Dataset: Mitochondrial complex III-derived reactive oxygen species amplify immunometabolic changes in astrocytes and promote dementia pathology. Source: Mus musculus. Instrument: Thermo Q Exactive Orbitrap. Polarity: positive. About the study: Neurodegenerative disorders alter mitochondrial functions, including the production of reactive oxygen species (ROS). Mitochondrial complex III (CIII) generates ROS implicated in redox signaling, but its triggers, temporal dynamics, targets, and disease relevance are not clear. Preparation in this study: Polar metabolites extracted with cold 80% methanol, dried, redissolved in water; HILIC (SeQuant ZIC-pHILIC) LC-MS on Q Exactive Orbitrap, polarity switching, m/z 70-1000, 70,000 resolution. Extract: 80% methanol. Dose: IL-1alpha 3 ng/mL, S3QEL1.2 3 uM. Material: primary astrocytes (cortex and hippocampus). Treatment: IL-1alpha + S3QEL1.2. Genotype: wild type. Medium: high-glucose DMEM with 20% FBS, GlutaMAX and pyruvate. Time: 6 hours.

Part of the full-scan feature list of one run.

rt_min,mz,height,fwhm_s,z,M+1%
13.18,787.666,4.1e4,27,-,-
13.18,733.556,3.5e4,25,-,-
13.18,224.128,3.3e4,98,-,-
13.18,704.576,3.2e4,25,-,-
13.18,174.076,3.2e4,42,-,-
13.20,734.568,1.9e5,26,1,45
13.20,301.152,1.4e5,16,-,-
13.20,326.107,7.8e4,13,-,-
13.20,199.180,6.4e4,125,-,-
13.20,709.933,6.3e4,13,-,-
13.20,244.033,6.2e4,18,-,-
13.20,351.068,5.3e4,23,-,-
13.20,608.003,5.1e4,13,-,-
13.20,668.974,4.7e4,16,-,-
13.20,184.045,3.4e4,25,-,-
13.20,136.056,3.1e4,20,-,-
13.23,546.998,4.3e5,15,1,23
13.23,631.019,1.2e5,15,1,28
13.23,813.683,1.1e5,23,1,56
13.23,348.070,9.6e4,17,-,-
13.23,710.077,8.5e4,13,-,-
13.23,551.952,7.4e4,15,-,-
13.23,333.057,6.6e4,20,-,-
13.23,758.568,3.3e4,31,-,-
13.25,194.084,4.1e5,33,1,14
13.25,214.091,2.3e5,26,-,-
13.25,225.072,1.5e5,23,-,-
13.25,183.061,1.4e5,25,-,-
13.25,589.009,1.1e5,15,-,-
13.25,810.599,9.9e4,28,1,61
13.25,507.971,8.2e4,17,-,-
13.25,703.573,7.3e4,27,-,-
13.25,786.599,7.2e4,27,-,-
13.25,375.223,3.8e4,12,-,-
13.25,732.608,3.6e4,25,-,-
13.25,360.139,3.1e4,7,-,-
13.25,102.066,3.1e4,185,-,-
13.27,760.584,4.6e5,30,1,44
13.27,213.098,3.5e5,28,1,15
13.27,372.318,2.7e5,418,1,19
13.27,239.139,2.3e5,199,-,-
13.27,166.051,1.6e5,21,-,-
13.27,398.068,1.3e5,11,-,-
13.27,788.615,1.1e5,27,1,48
13.27,366.096,9.0e4,17,-,-
13.27,291.118,7.8e4,13,-,-
13.27,732.553,7.7e4,23,-,-
13.27,124.024,6.8e4,18,-,-
13.27,298.114,5.4e4,11,-,-
13.27,812.611,3.6e4,31,-,-
13.27,222.055,3.4e4,13,-,-
13.27,515.111,3.4e4,7,-,-
13.27,783.571,3.3e4,25,-,-
13.27,238.180,3.2e4,100,-,-
13.27,185.184,3.2e4,78,-,-
13.27,84.057,3.1e4,30,-,-
13.27,231.124,3.1e4,76,-,-
13.29,710.219,4.5e4,5,-,-
13.29,590.993,4.0e4,15,-,-
13.29,262.050,3.7e4,24,-,-
13.29,759.636,3.1e4,22,-,-
13.31,836.613,3.1e4,13,-,-
13.33,567.062,2.0e5,16,1,24
13.33,243.026,1.7e5,14,-,-
13.33,127.039,1.4e5,22,-,-
13.33,912.004,1.4e5,15,1,26
13.33,225.015,1.3e5,14,-,-
13.33,649.930,5.7e4,27,-,-
13.33,768.032,5.1e4,10,-,-
13.33,334.124,5.1e4,12,-,-
13.33,97.028,4.9e4,15,-,-
13.33,207.005,4.4e4,12,-,-
13.33,284.052,3.4e4,9,-,-
13.33,809.010,3.2e4,9,-,-
13.35,589.044,3.5e5,15,1,19
13.35,278.063,2.5e5,14,-,-
13.35,748.908,4.5e4,28,-,-
13.37,665.038,7.7e4,17,-,-
13.39,205.154,3.1e5,22,1,11
13.39,283.018,1.3e5,24,-,-
13.39,309.165,9.5e4,24,-,-
13.39,611.025,6.8e4,15,-,-
13.39,118.082,4.8e4,22,-,-
13.41,529.985,4.6e5,18,-,-
13.41,240.142,4.0e4,184,-,-
13.41,502.986,3.3e4,19,-,-
13.45,114.066,2.6e5,6,-,-
13.45,182.081,1.5e5,6,-,-
13.45,282.118,1.5e5,5,-,-
13.45,150.058,1.4e5,8,-,-
13.45,291.118,1.3e5,5,-,-
13.45,180.086,1.2e5,6,-,-
13.45,126.022,1.1e5,5,-,-
13.45,204.123,5.8e4,8,-,-
13.45,220.118,4.8e4,15,-,-
13.47,744.081,2.3e5,14,1,26
13.47,426.991,1.3e5,15,-,-
13.47,551.967,4.8e4,18,-,-
13.47,749.905,3.2e4,27,-,-
13.49,438.855,5.5e4,20,-,-
13.49,185.128,3.2e4,28,-,-
13.51,358.875,1.5e5,17,-,-
13.51,438.841,1.4e5,14,-,-
13.51,118.082,4.7e4,13,-,-
13.51,645.130,3.4e4,14,-,-
13.54,414.883,1.9e5,20,1,11
13.54,240.924,1.5e5,20,-,-
13.54,436.865,7.5e4,18,-,-
13.54,460.823,5.0e4,13,-,-
13.54,360.883,4.4e4,15,-,-
13.54,478.835,4.3e4,17,-,-
13.56,416.872,1.5e5,20,-,-
13.56,380.857,1.3e5,17,-,-
13.56,336.893,1.2e5,18,-,-
13.56,262.906,1.2e5,18,-,-
13.56,416.859,9.8e4,17,-,-
13.56,338.901,5.2e4,17,-,-
13.56,118.082,5.1e4,22,-,-
13.56,433.886,4.7e4,17,-,-
13.56,353.920,4.6e4,18,-,-
13.56,460.837,4.4e4,15,-,-
13.56,540.833,3.3e4,17,-,-
13.56,460.866,3.2e4,23,-,-
13.58,118.083,4.3e4,10,-,-
13.58,159.040,3.2e4,10,-,-
13.60,134.045,2.3e5,15,-,-
13.60,199.032,7.9e4,13,-,-
13.62,176.037,4.2e5,14,1,5
13.62,177.050,2.5e5,11,-,-
13.62,369.249,9.5e4,25,-,-
13.62,627.200,8.7e4,13,1,23
13.62,402.977,3.1e4,17,-,-
13.64,261.037,3.7e5,14,-,-
13.64,295.996,2.0e5,14,-,-
13.64,263.087,1.8e5,13,1,12
13.64,375.114,4.4e4,14,-,-
13.68,426.007,5.6e4,11,-,-
13.71,70.569,3.2e4,11,-,-
13.73,404.025,3.2e5,15,1,11
13.73,657.122,9.1e4,18,1,26
13.73,179.128,6.0e4,29,-,-
13.75,147.113,2.3e5,21,-,-
13.75,298.187,1.5e5,15,1,14
13.75,70.570,4.0e4,10,-,-
13.75,735.093,3.8e4,13,-,-
13.77,307.584,1.3e5,14,-,-
13.77,340.080,8.7e4,14,-,-
13.77,306.075,5.9e4,15,-,-
13.77,179.048,5.3e4,16,-,-
13.77,324.086,4.8e4,13,-,-
13.77,323.078,4.7e4,15,-,-
13.77,733.105,4.0e4,15,-,-
13.77,276.118,3.4e4,15,-,-
13.77,308.072,3.4e4,21,-,-
13.77,308.109,3.2e4,19,-,-
13.79,366.096,2.6e5,13,1,14
13.79,357.249,2.4e5,23,1,19
13.79,248.076,1.3e5,21,-,-
13.79,248.142,1.2e5,22,-,-
13.79,651.114,6.7e4,15,-,-
13.79,249.071,6.4e4,15,-,-
13.79,319.113,3.4e4,16,-,-
13.79,262.050,3.1e4,19,-,-
13.81,588.073,5.8e4,15,-,-
13.81,613.117,3.7e4,14,-,-
13.83,799.151,1.2e5,13,1,34
13.83,637.137,9.3e4,15,1,29
13.83,821.133,7.5e4,13,1,28
13.83,843.114,4.0e4,11,-,-
13.83,118.082,3.5e4,13,-,-
13.85,192.050,2.6e5,13,1,7
13.85,204.027,2.5e5,15,-,-
13.85,228.026,1.7e5,13,-,-
13.85,140.995,1.2e5,15,-,-
13.85,140.011,7.0e4,15,-,-
13.87,304.024,1.1e5,13,-,-
13.87,271.990,4.6e4,18,-,-
13.87,347.972,3.2e4,19,-,-
13.87,251.069,3.1e4,18,-,-
13.89,556.137,1.5e5,13,1,21
13.89,416.956,1.3e5,11,-,-
13.89,182.021,7.5e4,10,-,-
13.89,98.984,4.2e4,17,-,-
13.91,394.974,1.3e5,10,-,-
13.91,372.992,1.0e5,13,-,-
13.91,264.977,5.0e4,14,-,-
13.91,118.082,4.4e4,35,-,-
13.91,526.871,3.8e4,23,-,-
13.91,413.964,3.6e4,11,-,-
13.94,230.964,2.0e5,22,-,-
13.94,326.933,6.7e4,21,-,-
13.94,366.925,6.6e4,21,-,-
13.94,344.943,6.3e4,18,-,-
13.94,406.911,3.1e4,19,-,-
13.96,404.923,6.1e4,22,-,-
13.98,328.940,1.2e5,22,-,-
13.98,348.915,5.5e4,17,-,-
13.98,504.888,4.8e4,22,-,-
13.98,350.922,4.2e4,19,-,-
14.00,238.038,2.4e5,14,1,9
